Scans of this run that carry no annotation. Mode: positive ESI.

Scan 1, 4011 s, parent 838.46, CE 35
Dominant [70-100%]:
403.28
Major [30-70%]:
763.36
Minor [10-30%]:
553.38 / 727.97 / 795.08 / 806.90 / 812.87 / 819.04 / 821.46 / 838.20

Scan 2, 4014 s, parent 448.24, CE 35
Dominant [70-100%]:
307.17
Trace [0-10%]:
430.10

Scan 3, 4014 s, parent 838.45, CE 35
Dominant [70-100%]:
817.49 / 820.34
Major [30-70%]:
282.42 / 283.03 / 608.21 / 656.41 / 662.22 / 676.53 / 784.25 / 797.24

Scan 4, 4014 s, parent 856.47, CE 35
Dominant [70-100%]:
838.24
Major [30-70%]:
798.14 / 812.48 / 839.43
Minor [10-30%]:
576.24 / 628.86 / 645.32 / 725.80 / 727.00 / 810.17

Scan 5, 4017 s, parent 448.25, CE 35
Dominant [70-100%]:
307.21
Trace [0-10%]:
430.09

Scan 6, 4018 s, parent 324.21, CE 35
Dominant [70-100%]:
268.11
Trace [0-10%]:
212.08

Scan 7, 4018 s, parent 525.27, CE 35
Dominant [70-100%]:
259.37
Major [30-70%]:
199.22 / 437.21 / 465.37 / 505.44 / 507.33 / 510.42
Minor [10-30%]:
325.45 / 353.28 / 427.16

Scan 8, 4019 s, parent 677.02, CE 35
Dominant [70-100%]:
381.07 / 579.21
Major [30-70%]:
382.88 / 452.31 / 514.42 / 535.23 / 595.63 / 622.94 / 658.37 / 659.48

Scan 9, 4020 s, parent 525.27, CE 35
Dominant [70-100%]:
259.31 / 506.91
Major [30-70%]:
334.52 / 351.11 / 367.04 / 467.10 / 479.18 / 481.46 / 489.46 / 507.52

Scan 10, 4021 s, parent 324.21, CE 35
Dominant [70-100%]:
268.10
Trace [0-10%]:
212.08

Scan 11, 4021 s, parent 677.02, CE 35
Dominant [70-100%]:
658.09
Major [30-70%]:
634.21
Minor [10-30%]:
318.39 / 363.13 / 377.28 / 545.25 / 563.15 / 607.86 / 639.26 / 647.82

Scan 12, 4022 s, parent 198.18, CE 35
Dominant [70-100%]:
82.88 / 96.97 / 121.01
Major [30-70%]:
68.89 / 80.88 / 92.87 / 94.90 / 106.99 / 110.93 / 180.10

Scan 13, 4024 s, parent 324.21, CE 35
Dominant [70-100%]:
268.12

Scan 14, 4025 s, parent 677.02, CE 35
Dominant [70-100%]:
632.84 / 658.04 / 658.65 / 659.33
Major [30-70%]:
309.25 / 580.81
Minor [10-30%]:
370.14 / 493.34 / 497.15 / 625.05

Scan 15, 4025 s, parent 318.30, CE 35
Dominant [70-100%]:
301.18
Major [30-70%]:
283.21

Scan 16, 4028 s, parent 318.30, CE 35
Dominant [70-100%]:
301.25
Major [30-70%]:
283.20
Trace [0-10%]:
300.53

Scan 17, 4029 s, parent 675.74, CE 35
Dominant [70-100%]:
311.97 / 318.41 / 503.55 / 632.32 / 639.31 / 658.45
Major [30-70%]:
562.40 / 593.88 / 647.47 / 657.28

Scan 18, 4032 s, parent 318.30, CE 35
Dominant [70-100%]:
301.22
Major [30-70%]:
283.26
Trace [0-10%]:
282.19 / 300.19

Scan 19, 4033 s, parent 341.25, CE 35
Dominant [70-100%]:
325.21
Trace [0-10%]:
307.23

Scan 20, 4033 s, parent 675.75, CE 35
Dominant [70-100%]:
657.28 / 658.49
Major [30-70%]:
311.25 / 366.88 / 438.28
Minor [10-30%]:
523.78 / 541.51 / 569.42 / 578.17 / 633.22

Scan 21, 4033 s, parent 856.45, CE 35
Dominant [70-100%]:
696.39 / 821.27
Major [30-70%]:
589.34 / 659.07 / 714.10 / 735.40 / 806.00 / 819.65 / 838.34
Minor [10-30%]:
596.81

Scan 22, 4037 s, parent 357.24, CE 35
Dominant [70-100%]:
339.21
Trace [0-10%]:
315.64 / 321.28

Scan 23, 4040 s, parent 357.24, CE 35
Dominant [70-100%]:
339.21
Minor [10-30%]:
321.26

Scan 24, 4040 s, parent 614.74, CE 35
Dominant [70-100%]:
596.24 / 597.19
Major [30-70%]:
488.71 / 524.72 / 525.77 / 584.73
Minor [10-30%]:
297.92 / 370.97 / 510.57 / 551.55

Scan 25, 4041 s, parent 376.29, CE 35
Dominant [70-100%]:
358.12
Major [30-70%]:
226.02 / 341.20
Minor [10-30%]:
209.01 / 312.23 / 330.13 / 340.23 / 359.12
Trace [0-10%]:
230.99 / 335.06

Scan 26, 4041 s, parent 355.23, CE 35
Dominant [70-100%]:
337.17
Minor [10-30%]:
313.80
Trace [0-10%]:
319.00 / 327.05 / 331.63

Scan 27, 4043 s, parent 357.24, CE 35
Dominant [70-100%]:
339.30
Trace [0-10%]:
321.14

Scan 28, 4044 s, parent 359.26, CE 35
Dominant [70-100%]:
341.17
Minor [10-30%]:
323.31
Trace [0-10%]:
251.23 / 271.21 / 300.38 / 305.37 / 327.61 / 343.09

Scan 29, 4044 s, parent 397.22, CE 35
Dominant [70-100%]:
379.37
Minor [10-30%]:
339.18 / 378.60
Trace [0-10%]:
281.11 / 301.10 / 321.07 / 327.07 / 347.62 / 361.36 / 380.19

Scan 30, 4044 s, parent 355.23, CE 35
Dominant [70-100%]:
337.27
Major [30-70%]:
313.78
Trace [0-10%]:
267.15 / 331.64

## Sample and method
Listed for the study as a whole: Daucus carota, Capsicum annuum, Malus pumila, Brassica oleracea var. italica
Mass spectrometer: LTQ-FT (Thermo Fisher Scientific)
This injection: tissue: shoot; isolate: KDRI2022_SE62_KP005; organism: Brassica rapa var. pekinensis
Project: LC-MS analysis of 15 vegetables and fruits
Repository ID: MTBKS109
